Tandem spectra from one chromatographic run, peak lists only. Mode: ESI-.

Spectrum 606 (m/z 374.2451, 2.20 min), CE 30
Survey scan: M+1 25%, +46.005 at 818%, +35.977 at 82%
{"mz": [61.9882,374.2451],
 "intensity": [6,999]}

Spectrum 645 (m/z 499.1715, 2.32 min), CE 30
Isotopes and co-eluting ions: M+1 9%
{"mz": [61.9882,68.9958,81.0435,84.9397,87.0092,91.9755,93.0475,112.9866,117.8608,385.8113],
 "intensity": [53,364,25,32,30,26,24,999,29,29]}

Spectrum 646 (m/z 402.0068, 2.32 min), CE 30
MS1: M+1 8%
{"mz": [60.9641,61.9882,66.9893,74.1071,112.9866,129.9768,143.0721,181.9649,205.1860,226.1013,227.9108,230.0285,265.2878,270.7711],
 "intensity": [155,999,138,140,691,234,243,160,189,153,179,156,198,182]}

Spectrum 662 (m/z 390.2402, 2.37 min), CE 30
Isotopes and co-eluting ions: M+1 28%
{"mz": [61.9882,390.2401],
 "intensity": [19,999]}

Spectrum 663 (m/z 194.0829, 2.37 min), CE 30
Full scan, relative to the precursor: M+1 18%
{"mz": [69.9197,92.9298,130.9935,194.0828],
 "intensity": [6,6,262,999]}

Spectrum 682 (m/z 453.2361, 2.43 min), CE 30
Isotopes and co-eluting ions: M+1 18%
{"mz": [61.9882,80.8956,112.9867,120.9089,123.8757,183.0184],
 "intensity": [999,33,216,37,36,85]}

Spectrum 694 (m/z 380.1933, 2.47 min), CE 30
{"mz": [61.9882,69.0324,69.0344,194.9564,200.0909,338.9549,344.2425],
 "intensity": [999,891,201,108,91,104,93]}

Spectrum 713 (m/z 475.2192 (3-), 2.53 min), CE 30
{"mz": [100.6824,112.5853,112.9867,124.9267,129.0416,139.4571,142.9728,145.0519,316.7447,444.8243,696.4239,851.0749,1119.0217,1183.6265],
 "intensity": [385,386,999,460,421,457,450,896,462,391,401,455,442,503]}

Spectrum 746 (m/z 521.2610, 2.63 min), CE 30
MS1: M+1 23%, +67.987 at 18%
{"mz": [61.9882,64.9388,68.9540,75.0401,277.1181,311.7869,444.8950,453.0703,457.0018],
 "intensity": [126,129,999,109,112,106,114,119,116]}

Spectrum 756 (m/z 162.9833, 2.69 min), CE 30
{"mz": [118.9936,119.0512,119.9970,120.0466,121.0418,142.9935,162.9834],
 "intensity": [999,43,11,12,29,13,45]}

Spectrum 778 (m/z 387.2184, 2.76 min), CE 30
{"mz": [59.0135,68.9959,87.0094,97.0667,111.9861,112.9866,121.0305,134.0382,143.0723,153.0137,164.0362,237.1864,239.2022,243.0052,343.2285,345.2563,387.2214],
 "intensity": [14,18,75,20,15,75,999,20,32,15,17,29,200,24,96,16,124]}

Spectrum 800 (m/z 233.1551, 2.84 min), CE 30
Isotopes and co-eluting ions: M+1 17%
{"mz": [83.0507,96.9706,112.9866,164.9578,233.1550],
 "intensity": [12,23,7,8,999]}

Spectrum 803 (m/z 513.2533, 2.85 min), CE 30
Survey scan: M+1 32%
{"mz": [61.9883,65.9946,68.9696,68.9716,81.0166,94.0295,96.9611,121.0306,134.0383,141.1295,176.0919,218.1779,221.0859,223.1015,247.1707,284.8935,291.1604,396.7924,471.6949,499.4368,513.2535],
 "intensity": [53,42,407,106,43,52,499,110,101,261,52,44,265,999,193,41,755,46,42,57,679]}

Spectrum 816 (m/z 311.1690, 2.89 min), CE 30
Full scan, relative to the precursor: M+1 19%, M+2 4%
{"mz": [146.9621,174.9569,293.2126,311.1689],
 "intensity": [5,92,13,999]}

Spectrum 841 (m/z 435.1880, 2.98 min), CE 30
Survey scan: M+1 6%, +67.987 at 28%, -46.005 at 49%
{"mz": [61.9882,87.0095,96.9611,99.0463,233.0192,273.9867,303.1642,323.3157,324.2184,345.3180],
 "intensity": [999,626,142,197,131,108,129,115,120,105]}

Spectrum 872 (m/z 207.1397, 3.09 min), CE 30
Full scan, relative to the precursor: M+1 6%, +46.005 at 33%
{"mz": [61.9882,87.0093,87.9260,92.9966,103.9213,118.9939,119.0148,139.0022,140.0127,142.9932,151.8205,160.9411,160.9484,160.9557,162.1465,162.9837,163.0047,166.9933,174.9251,181.0099,186.9997,207.1396],
 "intensity": [10,10,9,15,33,87,9,16,14,11,8,13,41,10,8,319,87,35,9,10,44,999]}

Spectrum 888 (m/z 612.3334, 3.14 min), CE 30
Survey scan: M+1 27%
{"mz": [56.0233,61.9882,68.9280,87.9839,229.7850,236.2826,263.0685,264.1325,283.2427,295.1049,327.2332,434.1037,502.6645,596.4913],
 "intensity": [107,161,999,129,140,128,122,112,122,138,277,145,125,126]}

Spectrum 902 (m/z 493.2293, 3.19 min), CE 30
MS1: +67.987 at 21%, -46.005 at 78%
{"mz": [61.9882,68.9524,68.9539,87.0094,232.2042,258.8187,302.0611,385.0392],
 "intensity": [150,999,175,105,87,97,96,93]}

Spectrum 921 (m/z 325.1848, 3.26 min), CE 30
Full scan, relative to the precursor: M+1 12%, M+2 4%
{"mz": [68.9747,68.9767,78.9592,264.9911,325.1847],
 "intensity": [35,14,6,5,999]}

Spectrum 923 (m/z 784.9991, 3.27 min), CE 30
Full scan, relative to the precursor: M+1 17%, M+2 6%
{"mz": [59.9389,70.8829,107.8876,242.8357,286.8509,293.6908,595.5238,636.2416,652.4934,728.2525,771.2823],
 "intensity": [857,766,808,860,820,837,898,800,894,958,999]}

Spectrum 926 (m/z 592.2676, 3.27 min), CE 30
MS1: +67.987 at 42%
{"mz": [61.9882,138.1460,173.1370,208.7668,327.2336,345.6694,355.3953,362.7892,419.9472,421.3843,448.9584,554.8142],
 "intensity": [580,518,435,471,999,512,469,506,430,420,419,485]}

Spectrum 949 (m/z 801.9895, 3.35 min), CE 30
{"mz": [61.9882,128.9451,135.0007,202.9806,317.2977],
 "intensity": [999,30,35,34,38]}

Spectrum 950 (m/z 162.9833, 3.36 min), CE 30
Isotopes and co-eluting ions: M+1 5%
{"mz": [92.9967,118.9936,119.0512,121.0417,162.9834],
 "intensity": [15,999,61,41,41]}

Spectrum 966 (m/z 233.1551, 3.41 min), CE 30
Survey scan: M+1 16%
{"mz": [69.0632,83.0507,96.9706,112.9866,164.9578,186.9472,233.1551],
 "intensity": [14,17,24,7,7,7,999]}

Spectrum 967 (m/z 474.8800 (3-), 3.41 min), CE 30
{"mz": [99.5858,103.3804,112.9866,118.1698,141.9109,145.0519,154.3089,169.2543,179.2791,223.2344,227.0737,277.2174,297.1420,833.2443,890.4992,1007.5349],
 "intensity": [227,243,999,207,238,302,293,202,265,209,249,962,227,260,235,249]}

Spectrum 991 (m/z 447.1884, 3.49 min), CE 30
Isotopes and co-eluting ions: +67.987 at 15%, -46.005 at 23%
{"mz": [61.9883,68.9958,87.0095,97.0670,99.0464,112.9867,121.0306,145.0516,174.9568,231.1048,235.0617,277.1447,336.1330,401.3066],
 "intensity": [312,127,999,328,185,601,216,187,163,136,151,189,152,140]}

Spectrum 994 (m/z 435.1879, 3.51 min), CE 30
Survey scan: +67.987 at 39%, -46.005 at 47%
{"mz": [57.0343,61.9882,75.0032,87.0094,234.8386],
 "intensity": [290,474,266,999,250]}

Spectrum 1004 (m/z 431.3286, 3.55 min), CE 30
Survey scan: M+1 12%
{"mz": [56.9483,73.0295,73.9415,74.0923,86.9702,87.0093,112.9867,143.0722,145.0992,206.8191,261.0231,274.8534,290.2858,316.1320,371.9775,378.2693,431.3285],
 "intensity": [13,12,11,11,13,17,69,16,566,13,12,13,12,12,14,13,999]}

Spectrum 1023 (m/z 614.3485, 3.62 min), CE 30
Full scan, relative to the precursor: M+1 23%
{"mz": [61.9882,253.1013,284.7134,329.2494],
 "intensity": [173,75,86,999]}

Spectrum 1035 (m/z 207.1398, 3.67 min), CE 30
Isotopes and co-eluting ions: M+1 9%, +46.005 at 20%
{"mz": [61.9882,69.9599,87.9260,92.9967,96.9704,103.9213,116.9427,118.9939,123.0075,140.0131,160.9485,162.9838,163.0048,163.0777,166.9934,186.9992,191.7925,207.1396],
 "intensity": [20,9,9,11,7,16,7,100,10,9,32,411,59,9,15,20,8,999]}

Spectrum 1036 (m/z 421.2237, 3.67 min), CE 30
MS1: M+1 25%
{"mz": [61.9882,121.0304,199.1710,200.1743],
 "intensity": [14,20,999,43]}

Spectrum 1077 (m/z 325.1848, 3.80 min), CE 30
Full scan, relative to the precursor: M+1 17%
{"mz": [57.0343,61.9882,69.9199,69.9437,69.9493,76.8923,78.9594,87.0095,112.9862,130.1277,136.0059,140.1701,145.9424,158.1926,167.1090,220.9852,257.2121,258.0385,277.8727,279.8684,281.2118,325.1847],
 "intensity": [10,17,13,10,9,10,13,19,13,13,12,11,22,12,15,12,15,11,13,11,10,999]}

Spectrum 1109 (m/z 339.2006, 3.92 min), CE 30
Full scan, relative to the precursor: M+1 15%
{"mz": [61.9882,112.9055,183.0119,183.9949,241.1831,259.2833,262.9563,263.8318,339.2003],
 "intensity": [40,5,7,7,6,5,6,6,999]}

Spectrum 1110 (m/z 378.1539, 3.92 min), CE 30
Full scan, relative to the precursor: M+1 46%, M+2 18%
{"mz": [61.9883,68.9957,73.9493,75.9418,96.9614,98.9186,112.9866,136.0861,165.9474,174.9569,178.9941,275.7393],
 "intensity": [999,341,74,68,87,70,940,80,69,264,67,73]}

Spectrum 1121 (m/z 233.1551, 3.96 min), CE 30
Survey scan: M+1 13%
{"mz": [83.0508,96.9707,112.9869,164.9452,164.9578,186.9473,233.1550],
 "intensity": [15,26,5,6,7,8,999]}

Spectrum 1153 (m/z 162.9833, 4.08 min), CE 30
{"mz": [61.9882,68.9979,118.9936,119.0512,121.0417,135.0463,162.9832],
 "intensity": [25,44,999,71,48,17,52]}

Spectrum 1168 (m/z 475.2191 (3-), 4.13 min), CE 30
{"mz": [101.5072,112.5073,112.9865,120.2877,123.9737,128.9562,129.0154,129.3869,146.2161,168.0440,193.3168,252.7898,252.8054,279.2330,453.6746,500.0501,905.3292,1132.4340,1173.1841,1312.8026,1399.2035],
 "intensity": [188,182,205,213,235,195,179,208,193,381,188,185,181,999,207,210,219,257,237,306,228]}

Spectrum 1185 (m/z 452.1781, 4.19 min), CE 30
{"mz": [61.9882,71.0722,112.9866,200.1358,393.4010],
 "intensity": [999,68,70,36,35]}

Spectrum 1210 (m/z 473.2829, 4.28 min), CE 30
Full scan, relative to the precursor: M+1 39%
{"mz": [61.9884,74.0705,98.9234,112.9867,232.0423,254.9229,455.0201,473.2830],
 "intensity": [10,7,7,32,8,8,9,999]}

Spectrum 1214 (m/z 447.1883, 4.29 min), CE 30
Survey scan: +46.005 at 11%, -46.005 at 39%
{"mz": [61.9882,68.9957,87.0094,95.0512,112.9866,140.0129,174.9569,246.2070,282.9990,337.2354],
 "intensity": [999,202,902,212,357,320,367,182,267,172]}

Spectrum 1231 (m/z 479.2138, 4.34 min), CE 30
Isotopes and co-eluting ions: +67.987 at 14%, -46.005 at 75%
{"mz": [52.0115,61.9882,69.0479,87.0091,177.8435,198.2037,245.0356,255.2332,368.9707],
 "intensity": [93,820,999,96,81,100,97,154,116]}

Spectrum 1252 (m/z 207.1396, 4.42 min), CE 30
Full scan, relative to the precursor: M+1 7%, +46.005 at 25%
{"mz": [52.9818,61.9882,74.9047,97.8582,103.9214,112.0720,118.9941,123.9477,139.0023,160.9482,162.9838,163.0049,166.9934,170.1719,186.9996,207.1396],
 "intensity": [7,19,8,7,44,8,88,9,18,43,362,66,39,9,34,999]}

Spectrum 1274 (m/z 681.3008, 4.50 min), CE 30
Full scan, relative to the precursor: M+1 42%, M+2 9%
{"mz": [62.9492,70.0477,70.0493,78.9593,106.1107,123.9370,165.8961,195.8567,213.0599,217.7712,285.1260,413.7445,447.1354,458.5137,536.6985,561.2786,653.3021,681.3008],
 "intensity": [105,127,466,853,112,104,105,108,117,105,234,117,230,139,124,126,999,550]}

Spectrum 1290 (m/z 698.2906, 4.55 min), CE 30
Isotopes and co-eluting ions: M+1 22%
{"mz": [52.0541,61.9882,138.0967,217.9363,561.7650],
 "intensity": [15,999,15,16,21]}

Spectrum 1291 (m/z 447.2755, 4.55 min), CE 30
{"mz": [59.9795,61.9882,78.9592,87.0094,97.0670,99.0462,112.9867,140.0127,174.9562,256.7526,302.3635,413.1213],
 "intensity": [175,696,210,932,249,266,896,999,279,181,187,189]}

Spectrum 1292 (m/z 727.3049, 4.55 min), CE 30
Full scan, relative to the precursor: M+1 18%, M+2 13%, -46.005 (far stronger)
{"mz": [63.8919,113.1083,566.4945,586.5557,635.0811,723.2198],
 "intensity": [770,729,872,858,999,873]}

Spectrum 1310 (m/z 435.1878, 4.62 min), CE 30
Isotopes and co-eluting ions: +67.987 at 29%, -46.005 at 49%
{"mz": [61.9223,61.9882,86.0488,87.0093,90.0942,96.9611,99.0225,99.0461,152.9968,320.9130],
 "intensity": [184,999,157,245,165,774,165,214,293,166]}

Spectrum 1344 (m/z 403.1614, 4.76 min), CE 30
{"mz": [60.0751,61.9882,64.0419,66.9065,68.9957,75.9313,83.9735,87.0094,95.9414,95.9806,99.0464,112.9865,113.0619,124.1330,197.8759,230.8479,341.6856],
 "intensity": [140,395,141,142,167,161,171,999,164,165,286,923,196,143,154,156,166]}

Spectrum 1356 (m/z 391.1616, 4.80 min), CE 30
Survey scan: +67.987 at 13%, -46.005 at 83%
{"mz": [61.9882,77.9797,87.0094,90.9919,112.9867,113.0620,146.0837,174.9708,186.9306,259.2835,266.9864,293.9887,315.3340,334.0600,345.1546],
 "intensity": [999,178,986,146,281,211,167,177,149,153,370,175,161,213,265]}

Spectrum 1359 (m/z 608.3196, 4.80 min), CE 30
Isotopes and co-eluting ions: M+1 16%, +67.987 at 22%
{"mz": [61.9882,84.0575,112.9867,170.1836,239.2574,275.2750,537.9925],
 "intensity": [96,58,999,70,64,63,86]}

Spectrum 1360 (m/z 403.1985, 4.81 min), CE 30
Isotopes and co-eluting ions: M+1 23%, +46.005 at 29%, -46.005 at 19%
{"mz": [61.9882,68.9958,69.0895,69.0914,87.0095,96.8892,97.0669,99.0462,112.9867,113.0620,144.8108,185.0839,253.8768,403.1977],
 "intensity": [191,178,999,245,838,113,120,246,566,142,124,127,123,169]}

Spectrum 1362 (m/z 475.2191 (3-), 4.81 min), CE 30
{"mz": [100.5437,112.9866,115.1823,115.7839,135.7620,187.3800,207.8671,221.4592,227.4114,331.9265,355.4292,534.7512,816.7256,1017.0305,1025.4530,1302.3203],
 "intensity": [603,999,547,614,575,531,574,605,752,607,569,629,737,675,704,689]}

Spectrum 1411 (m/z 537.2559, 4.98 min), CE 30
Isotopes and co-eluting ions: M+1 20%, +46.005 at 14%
{"mz": [57.0343,83.9530,87.0095,112.9864,136.8907,171.8469,242.0716,348.0123,501.3789],
 "intensity": [829,877,999,854,783,833,777,807,869]}

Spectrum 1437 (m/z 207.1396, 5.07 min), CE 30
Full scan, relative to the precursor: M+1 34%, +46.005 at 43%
{"mz": [61.9882,89.9385,92.9965,97.1319,103.9214,118.9941,139.0022,140.0130,142.9934,157.1742,160.9408,160.9483,162.9838,163.0045,163.0771,163.9297,166.9932,186.9998,192.2149,207.1396],
 "intensity": [44,8,8,8,39,90,10,10,12,7,15,7,399,69,9,8,12,32,8,999]}

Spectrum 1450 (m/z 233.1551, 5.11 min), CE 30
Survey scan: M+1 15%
{"mz": [83.0507,96.9706,100.9272,116.9219,164.9581,186.9472,233.1551],
 "intensity": [18,25,6,8,8,6,999]}

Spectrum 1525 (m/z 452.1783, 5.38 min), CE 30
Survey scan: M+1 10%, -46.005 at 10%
{"mz": [61.9882,68.9552,103.9813,112.9868,196.0385,226.8082,255.2330,297.2903,410.9410],
 "intensity": [999,379,33,71,59,32,410,41,44]}

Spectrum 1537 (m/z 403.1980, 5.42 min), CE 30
{"mz": [61.9883,74.9152,74.9389,87.0094,97.0669,99.0462,112.9867,127.0778,127.0828,138.1773,193.9592,269.8787,308.2523,378.1429,403.1982],
 "intensity": [234,146,149,949,289,217,999,160,133,129,155,148,150,147,348]}

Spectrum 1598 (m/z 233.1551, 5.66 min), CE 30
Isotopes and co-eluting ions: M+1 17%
{"mz": [83.0507,96.9706,112.9866,116.9219,164.9579,186.9476,233.1550],
 "intensity": [19,35,6,8,9,7,999]}

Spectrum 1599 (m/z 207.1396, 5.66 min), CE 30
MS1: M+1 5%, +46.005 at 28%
{"mz": [50.8996,61.9882,84.9182,87.9259,93.1209,97.0303,103.9214,118.9941,123.8946,139.0024,160.9408,160.9484,162.9837,163.0047,163.9871,166.9936,186.9998,207.1396],
 "intensity": [7,30,8,13,8,12,16,113,8,18,14,20,410,84,7,12,44,999]}

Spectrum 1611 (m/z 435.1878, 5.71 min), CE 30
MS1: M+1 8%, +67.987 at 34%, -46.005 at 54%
{"mz": [60.8854,61.9882,77.9631,80.9658,82.0326,87.0094,96.9611,99.0462,111.0830,299.2592,340.7677],
 "intensity": [83,999,88,82,78,433,89,74,75,78,79]}

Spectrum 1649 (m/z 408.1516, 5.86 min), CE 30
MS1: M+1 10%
{"mz": [51.0399,61.9882,64.0378,87.0094,97.0388,112.9868,189.0456,212.9950,256.1047,331.7085,378.3762],
 "intensity": [46,999,46,46,43,61,43,50,49,46,46]}

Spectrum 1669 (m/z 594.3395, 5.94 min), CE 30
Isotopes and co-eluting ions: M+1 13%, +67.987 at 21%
{"mz": [61.0560,61.9883,69.0210,99.0313,112.9868,229.0172,258.2059,260.1355,341.7556,445.8978,499.4025,513.2329],
 "intensity": [112,445,999,104,779,136,120,128,145,113,136,147]}

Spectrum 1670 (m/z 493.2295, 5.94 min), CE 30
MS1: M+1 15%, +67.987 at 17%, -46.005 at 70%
{"mz": [61.9882,64.9865,69.0163,69.0183,78.9594,80.0623,168.0437,200.8316,326.3947,362.0477,472.9395],
 "intensity": [300,146,999,361,184,113,171,134,128,156,147]}

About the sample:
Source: Homo sapiens
MS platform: Thermo Q Exactive Orbitrap
Study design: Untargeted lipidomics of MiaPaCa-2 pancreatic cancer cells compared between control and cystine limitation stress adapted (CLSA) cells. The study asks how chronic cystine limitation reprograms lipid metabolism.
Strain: MiaPaCa-2
Extract: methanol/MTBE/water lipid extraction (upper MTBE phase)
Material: pancreatic cancer cells
Sample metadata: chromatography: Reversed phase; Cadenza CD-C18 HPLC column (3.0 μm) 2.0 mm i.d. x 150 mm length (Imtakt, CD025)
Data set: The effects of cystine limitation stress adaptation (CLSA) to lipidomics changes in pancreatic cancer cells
